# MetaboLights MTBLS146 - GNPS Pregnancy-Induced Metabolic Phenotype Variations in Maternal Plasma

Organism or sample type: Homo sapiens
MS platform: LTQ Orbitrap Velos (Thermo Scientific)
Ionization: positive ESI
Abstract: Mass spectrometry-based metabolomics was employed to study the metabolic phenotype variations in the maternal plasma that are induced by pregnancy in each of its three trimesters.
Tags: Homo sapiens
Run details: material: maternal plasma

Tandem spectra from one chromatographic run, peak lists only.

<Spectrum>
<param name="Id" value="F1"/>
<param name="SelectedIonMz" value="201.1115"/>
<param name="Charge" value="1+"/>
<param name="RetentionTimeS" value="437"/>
<m_z>183.085 129.056 111.065 147.077 101.064 155.056</m_z>
<height>100.0 99.1 29.5 6.7 3.9 3.1</height>
</Spectrum>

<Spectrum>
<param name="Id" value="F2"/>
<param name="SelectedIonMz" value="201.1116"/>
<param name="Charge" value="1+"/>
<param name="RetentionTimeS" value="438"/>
<m_z>183.102 129.055 111.080 147.067 101.087</m_z>
<height>100.0 98.9 29.5 6.9 4.0</height>
</Spectrum>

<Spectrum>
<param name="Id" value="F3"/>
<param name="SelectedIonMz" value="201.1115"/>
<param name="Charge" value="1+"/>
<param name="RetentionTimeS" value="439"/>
<m_z>129.053 183.075 111.116 147.045 101.122</m_z>
<height>100.0 98.8 29.5 5.4 3.5</height>
</Spectrum>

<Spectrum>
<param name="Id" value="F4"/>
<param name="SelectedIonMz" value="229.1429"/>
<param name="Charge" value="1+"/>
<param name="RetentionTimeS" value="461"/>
<m_z>211.168 147.079 129.102 193.112 111.109 141.125</m_z>
<height>100.0 42.1 39.6 12.9 9.2 4.6</height>
</Spectrum>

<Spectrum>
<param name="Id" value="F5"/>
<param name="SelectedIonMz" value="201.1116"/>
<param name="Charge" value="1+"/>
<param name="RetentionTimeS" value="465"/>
<m_z>183.100 129.069 111.102 147.029 155.033 169.021</m_z>
<height>100.0 96.1 27.1 6.7 6.5 3.4</height>
</Spectrum>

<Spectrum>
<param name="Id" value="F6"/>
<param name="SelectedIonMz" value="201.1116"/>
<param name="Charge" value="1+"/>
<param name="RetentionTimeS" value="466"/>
<m_z>183.091 129.039 111.079 147.078 155.049 101.076 169.055</m_z>
<height>100.0 99.3 30.3 8.8 6.8 4.1 3.9</height>
</Spectrum>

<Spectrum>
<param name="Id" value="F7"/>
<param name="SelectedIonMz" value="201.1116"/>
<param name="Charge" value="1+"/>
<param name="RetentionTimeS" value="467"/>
<m_z>183.058 129.050 111.087 147.066 155.049 171.038 101.038 169.047 165.165 172.994</m_z>
<height>100.0 94.4 28.4 7.9 7.1 3.8 3.4 3.4 3.2 3.1</height>
</Spectrum>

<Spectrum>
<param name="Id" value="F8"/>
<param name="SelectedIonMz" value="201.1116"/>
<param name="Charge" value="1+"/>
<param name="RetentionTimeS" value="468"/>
<m_z>183.062 129.054 111.053 147.035 155.060 169.076 101.140</m_z>
<height>100.0 92.0 30.2 6.9 6.0 3.7 3.6</height>
</Spectrum>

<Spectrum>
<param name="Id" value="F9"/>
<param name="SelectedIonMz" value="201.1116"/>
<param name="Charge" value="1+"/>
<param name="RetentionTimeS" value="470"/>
<m_z>129.028 183.079 111.073 147.056 155.017 169.008 101.117</m_z>
<height>100.0 99.4 27.0 6.1 5.3 4.2 3.4</height>
</Spectrum>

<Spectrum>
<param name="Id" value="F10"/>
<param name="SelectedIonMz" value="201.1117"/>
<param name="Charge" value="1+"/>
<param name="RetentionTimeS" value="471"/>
<m_z>183.134 129.111 111.123 147.106 155.056 101.128 169.078</m_z>
<height>100.0 94.6 32.4 6.5 5.9 4.4 4.3</height>
</Spectrum>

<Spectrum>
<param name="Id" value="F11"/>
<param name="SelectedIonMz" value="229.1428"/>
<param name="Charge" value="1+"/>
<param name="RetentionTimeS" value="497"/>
<m_z>211.141 147.078 129.103 193.110 111.109 183.131 199.015 141.113 185.057</m_z>
<height>100.0 44.1 39.4 9.9 7.1 6.4 4.9 4.6 3.5</height>
</Spectrum>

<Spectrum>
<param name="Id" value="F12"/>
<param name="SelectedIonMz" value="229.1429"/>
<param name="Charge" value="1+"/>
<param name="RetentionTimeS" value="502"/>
<m_z>211.135 147.068 129.101 193.127 199.008 185.058 111.058 183.084 83.108 141.088 145.083 196.997</m_z>
<height>100.0 41.6 37.1 12.6 6.9 6.1 5.9 4.9 4.0 3.9 3.5 3.2</height>
</Spectrum>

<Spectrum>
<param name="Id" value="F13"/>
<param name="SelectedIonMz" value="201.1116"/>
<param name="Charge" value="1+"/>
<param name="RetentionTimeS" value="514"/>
<m_z>183.105 129.077 111.077 155.044 171.011 168.999 147.083 101.107 173.081</m_z>
<height>100.0 91.0 28.2 25.1 9.3 7.7 6.3 4.5 4.1</height>
</Spectrum>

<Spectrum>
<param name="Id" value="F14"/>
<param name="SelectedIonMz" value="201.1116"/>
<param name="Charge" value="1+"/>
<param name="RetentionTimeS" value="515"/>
<m_z>183.092 129.068 111.094 155.051 171.004 147.128 169.046 101.119 173.042 165.161 156.993</m_z>
<height>100.0 89.0 29.6 27.1 8.4 6.7 6.3 4.4 3.9 3.4 3.2</height>
</Spectrum>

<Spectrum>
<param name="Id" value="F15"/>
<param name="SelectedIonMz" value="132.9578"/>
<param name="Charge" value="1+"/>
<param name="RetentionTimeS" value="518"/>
<m_z>89.011 101.058 87.124 105.103 88.094 90.063</m_z>
<height>100.0 58.1 30.7 15.5 11.3 5.2</height>
</Spectrum>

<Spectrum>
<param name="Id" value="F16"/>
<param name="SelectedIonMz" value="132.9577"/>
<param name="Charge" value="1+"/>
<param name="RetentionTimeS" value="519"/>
<m_z>88.975 101.055 86.098 87.059 105.048 88.024 115.069 91.124</m_z>
<height>100.0 65.7 30.5 26.3 18.3 10.4 6.3 3.1</height>
</Spectrum>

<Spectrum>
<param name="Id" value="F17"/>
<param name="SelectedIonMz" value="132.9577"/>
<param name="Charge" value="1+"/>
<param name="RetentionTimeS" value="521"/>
<m_z>88.995 101.034 87.088 105.071 88.062 115.076 90.055 97.079</m_z>
<height>100.0 68.4 23.3 16.0 9.1 8.0 7.9 4.7</height>
</Spectrum>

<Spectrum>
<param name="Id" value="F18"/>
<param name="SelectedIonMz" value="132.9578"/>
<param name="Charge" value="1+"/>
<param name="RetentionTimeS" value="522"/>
<m_z>88.991 101.040 105.078 88.066 115.069 90.039</m_z>
<height>100.0 65.8 13.6 11.3 6.9 5.6</height>
</Spectrum>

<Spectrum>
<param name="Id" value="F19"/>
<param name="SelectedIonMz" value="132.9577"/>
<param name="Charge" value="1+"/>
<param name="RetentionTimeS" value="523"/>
<m_z>88.995 101.006 87.072 105.085 88.081 115.089 90.102 97.119</m_z>
<height>100.0 78.8 25.7 13.5 10.1 8.1 7.2 3.1</height>
</Spectrum>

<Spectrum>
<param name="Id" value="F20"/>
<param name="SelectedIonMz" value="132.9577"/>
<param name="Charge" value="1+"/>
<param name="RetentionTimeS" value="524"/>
<m_z>89.006 101.018 87.105 86.110 105.127 115.050 88.067 90.109 97.119 91.125</m_z>
<height>100.0 63.9 33.7 33.7 11.7 9.9 9.6 5.0 4.2 3.8</height>
</Spectrum>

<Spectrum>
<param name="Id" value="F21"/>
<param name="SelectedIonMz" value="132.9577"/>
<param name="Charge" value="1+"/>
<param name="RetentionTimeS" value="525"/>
<m_z>89.029 101.038 105.091 88.074 115.113 97.092</m_z>
<height>100.0 73.0 19.3 9.5 8.7 4.7</height>
</Spectrum>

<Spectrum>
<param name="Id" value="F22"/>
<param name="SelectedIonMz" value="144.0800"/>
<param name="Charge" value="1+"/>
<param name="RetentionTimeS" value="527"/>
<m_z>112.083 127.007 126.153 117.147 116.082 99.105 111.078 101.096 115.090 100.132 102.062 113.013 88.099 74.092</m_z>
<height>100.0 40.5 37.4 33.3 21.3 19.9 14.6 14.1 7.8 7.6 7.4 4.3 4.1 3.2</height>
</Spectrum>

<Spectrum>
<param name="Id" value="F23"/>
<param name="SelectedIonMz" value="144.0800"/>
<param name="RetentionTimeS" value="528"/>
<m_z>127.144 126.052 84.117 116.141 99.062 101.046 88.108 114.130 100.057 103.035</m_z>
<height>100.0 50.2 32.8 28.4 20.6 16.0 13.2 12.4 6.5 3.6</height>
</Spectrum>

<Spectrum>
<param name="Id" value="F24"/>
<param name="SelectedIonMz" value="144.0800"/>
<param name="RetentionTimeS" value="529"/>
<m_z>127.125 112.084 117.109 116.137 99.131 85.064 126.099 101.017 103.073 113.155 101.977 100.016</m_z>
<height>100.0 83.3 67.6 22.8 21.2 8.8 7.7 7.3 5.7 4.6 4.4 3.6</height>
</Spectrum>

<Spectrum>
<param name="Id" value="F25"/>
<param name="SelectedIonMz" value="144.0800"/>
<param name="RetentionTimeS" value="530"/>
<m_z>127.044 98.135 117.128 112.117 126.144 99.872 116.083 101.078 128.040</m_z>
<height>100.0 33.3 28.4 23.3 16.3 10.5 9.1 6.2 3.1</height>
</Spectrum>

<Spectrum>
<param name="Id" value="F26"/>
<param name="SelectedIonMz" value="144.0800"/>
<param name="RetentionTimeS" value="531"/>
<m_z>127.041 117.126 99.059 116.119 112.109 126.108 103.021 115.033</m_z>
<height>100.0 53.1 45.4 17.0 14.4 6.6 5.9 3.2</height>
</Spectrum>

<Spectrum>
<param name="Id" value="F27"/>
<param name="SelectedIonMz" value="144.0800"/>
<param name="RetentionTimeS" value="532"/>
<m_z>127.072 117.145 112.035 99.081 84.087 111.152</m_z>
<height>100.0 56.8 47.0 44.1 20.4 7.4</height>
</Spectrum>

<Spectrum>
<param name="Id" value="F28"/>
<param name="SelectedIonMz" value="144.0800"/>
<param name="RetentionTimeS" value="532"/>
<m_z>127.067 98.100 102.110 91.036 118.126 136.031 113.137</m_z>
<height>100.0 22.4 6.6 4.9 4.4 4.3 4.0</height>
</Spectrum>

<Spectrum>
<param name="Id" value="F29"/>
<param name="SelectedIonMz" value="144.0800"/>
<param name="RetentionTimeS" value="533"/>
<m_z>127.091 126.039 103.112 101.116 109.012 118.038</m_z>
<height>100.0 11.4 5.5 5.0 4.8 3.5</height>
</Spectrum>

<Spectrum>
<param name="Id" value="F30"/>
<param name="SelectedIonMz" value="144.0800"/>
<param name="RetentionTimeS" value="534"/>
<m_z>127.037 117.103 112.137 99.124 116.144 101.065</m_z>
<height>100.0 45.7 44.7 39.3 5.8 5.2</height>
</Spectrum>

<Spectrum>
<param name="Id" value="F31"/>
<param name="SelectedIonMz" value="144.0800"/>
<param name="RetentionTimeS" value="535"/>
<m_z>127.033 112.065 99.094 117.128 126.109 111.082 112.996 114.003</m_z>
<height>100.0 35.0 26.1 22.8 12.3 4.0 3.4 3.2</height>
</Spectrum>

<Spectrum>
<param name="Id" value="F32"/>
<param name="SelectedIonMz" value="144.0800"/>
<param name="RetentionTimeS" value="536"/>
<m_z>127.099 99.066 112.045 98.127 117.141 126.139 85.008 111.142 102.036</m_z>
<height>100.0 39.1 37.8 29.2 24.8 13.9 5.0 4.9 4.3</height>
</Spectrum>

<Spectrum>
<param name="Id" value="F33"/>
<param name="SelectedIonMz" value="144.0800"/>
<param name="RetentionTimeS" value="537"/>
<m_z>127.039 99.121 98.126 84.106 117.132 109.126 129.091 85.085 115.133 100.105</m_z>
<height>100.0 37.8 31.0 12.4 8.6 8.5 6.0 5.7 4.0 3.4</height>
</Spectrum>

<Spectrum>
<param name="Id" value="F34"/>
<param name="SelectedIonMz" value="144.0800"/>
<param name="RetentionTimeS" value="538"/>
<m_z>127.045 126.142 116.093 117.069 84.039 88.077 85.075</m_z>
<height>100.0 14.5 11.3 10.9 9.9 5.2 5.0</height>
</Spectrum>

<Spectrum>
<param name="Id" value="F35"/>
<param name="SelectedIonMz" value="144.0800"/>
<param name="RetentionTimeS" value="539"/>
<m_z>127.047 98.998 126.078 117.159 86.083 88.094 102.043</m_z>
<height>100.0 28.1 7.5 6.6 4.6 4.3 3.4</height>
</Spectrum>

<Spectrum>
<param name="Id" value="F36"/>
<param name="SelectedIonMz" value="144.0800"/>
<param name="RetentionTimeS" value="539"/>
<m_z>127.009 112.090 99.125 98.062 126.084 117.014 85.104 102.121 100.978</m_z>
<height>100.0 41.0 32.7 24.9 14.8 12.0 8.7 5.2 3.9</height>
</Spectrum>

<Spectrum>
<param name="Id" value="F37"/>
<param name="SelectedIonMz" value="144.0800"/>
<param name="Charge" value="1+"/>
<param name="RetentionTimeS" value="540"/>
<m_z>127.042 112.065 98.112 84.094 126.113 117.145 101.082 109.010</m_z>
<height>100.0 30.7 23.2 15.9 13.7 6.9 5.0 4.7</height>
</Spectrum>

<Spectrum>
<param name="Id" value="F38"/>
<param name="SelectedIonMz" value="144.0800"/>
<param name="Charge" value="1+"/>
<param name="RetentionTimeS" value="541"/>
<m_z>127.056 112.070 99.059 126.084 116.135 102.091 113.100 109.090</m_z>
<height>100.0 37.9 31.2 9.3 8.3 6.6 3.1 3.0</height>
</Spectrum>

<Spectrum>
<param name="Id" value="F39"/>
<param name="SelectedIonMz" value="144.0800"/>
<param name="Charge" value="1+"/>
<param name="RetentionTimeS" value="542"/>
<m_z>127.036 112.078 99.083 126.148 84.069</m_z>
<height>100.0 35.2 29.1 9.8 9.1</height>
</Spectrum>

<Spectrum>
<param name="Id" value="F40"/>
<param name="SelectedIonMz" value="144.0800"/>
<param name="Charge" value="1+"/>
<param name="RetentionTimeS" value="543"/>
<m_z>127.058 99.097 112.064 84.087 98.129 126.063 116.105 117.064 85.080 102.127 100.974</m_z>
<height>100.0 40.6 25.2 17.1 13.8 9.4 6.8 5.0 4.1 3.9 3.9</height>
</Spectrum>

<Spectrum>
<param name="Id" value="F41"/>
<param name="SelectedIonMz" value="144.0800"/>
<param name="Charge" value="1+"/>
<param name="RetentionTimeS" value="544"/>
<m_z>127.028 112.110 99.064 98.124 126.063 84.104 117.147 85.108</m_z>
<height>100.0 37.3 30.0 22.1 13.6 10.0 6.9 4.1</height>
</Spectrum>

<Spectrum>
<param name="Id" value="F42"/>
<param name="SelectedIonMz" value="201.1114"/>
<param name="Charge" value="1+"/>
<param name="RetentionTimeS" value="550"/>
<m_z>183.096 129.097 111.096 169.024 155.068 147.036 173.070 171.070</m_z>
<height>100.0 86.3 27.5 8.1 7.2 5.4 4.2 3.1</height>
</Spectrum>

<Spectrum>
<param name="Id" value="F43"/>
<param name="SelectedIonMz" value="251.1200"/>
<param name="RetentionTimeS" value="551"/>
<m_z>223.010 218.971 233.171 207.036 204.953 209.052 190.983</m_z>
<height>100.0 22.5 11.3 6.9 6.6 4.2 4.1</height>
</Spectrum>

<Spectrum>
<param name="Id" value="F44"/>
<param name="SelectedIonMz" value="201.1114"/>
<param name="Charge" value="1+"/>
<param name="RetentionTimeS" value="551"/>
<m_z>183.088 129.066 111.096 169.043 155.075 147.062 101.093 171.164</m_z>
<height>100.0 88.4 26.7 7.7 5.8 5.6 4.0 3.6</height>
</Spectrum>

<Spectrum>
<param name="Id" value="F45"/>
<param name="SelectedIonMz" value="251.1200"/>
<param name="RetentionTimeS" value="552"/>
<m_z>223.026 219.013 233.118 205.011 207.013 190.985</m_z>
<height>100.0 13.2 10.7 7.0 6.3 4.8</height>
</Spectrum>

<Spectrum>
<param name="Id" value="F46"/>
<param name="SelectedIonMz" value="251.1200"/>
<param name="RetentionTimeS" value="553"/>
<m_z>223.037 219.026 233.166 205.049 191.037 208.838 207.088</m_z>
<height>100.0 21.5 12.7 7.8 5.6 5.3 4.6</height>
</Spectrum>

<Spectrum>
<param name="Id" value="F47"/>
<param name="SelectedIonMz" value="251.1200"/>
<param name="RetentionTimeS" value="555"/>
<m_z>222.988 218.979 233.102 204.972 207.059 208.991 191.084 237.011</m_z>
<height>100.0 23.2 13.1 7.6 6.7 3.8 3.6 3.2</height>
</Spectrum>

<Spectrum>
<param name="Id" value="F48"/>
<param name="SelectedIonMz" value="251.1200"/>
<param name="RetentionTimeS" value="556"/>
<m_z>223.011 218.934 233.058 204.967 207.001 190.937 208.979</m_z>
<height>100.0 19.1 14.9 9.7 5.8 5.7 4.7</height>
</Spectrum>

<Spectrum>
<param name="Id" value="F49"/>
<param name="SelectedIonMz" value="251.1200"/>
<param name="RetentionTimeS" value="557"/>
<m_z>223.028 219.003 233.096 204.999 207.041 191.004 209.095</m_z>
<height>100.0 20.9 13.7 8.2 6.0 5.5 4.2</height>
</Spectrum>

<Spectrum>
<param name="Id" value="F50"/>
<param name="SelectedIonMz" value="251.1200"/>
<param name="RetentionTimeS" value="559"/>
<m_z>222.971 218.992 233.050 204.955 207.011 190.883 209.103</m_z>
<height>100.0 18.2 12.2 9.7 5.6 4.0 3.1</height>
</Spectrum>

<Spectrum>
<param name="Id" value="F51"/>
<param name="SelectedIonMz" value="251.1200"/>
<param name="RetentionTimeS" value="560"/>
<m_z>222.977 218.968 233.068 204.981 206.992 208.994 190.982</m_z>
<height>100.0 17.8 15.0 11.1 5.7 4.7 4.6</height>
</Spectrum>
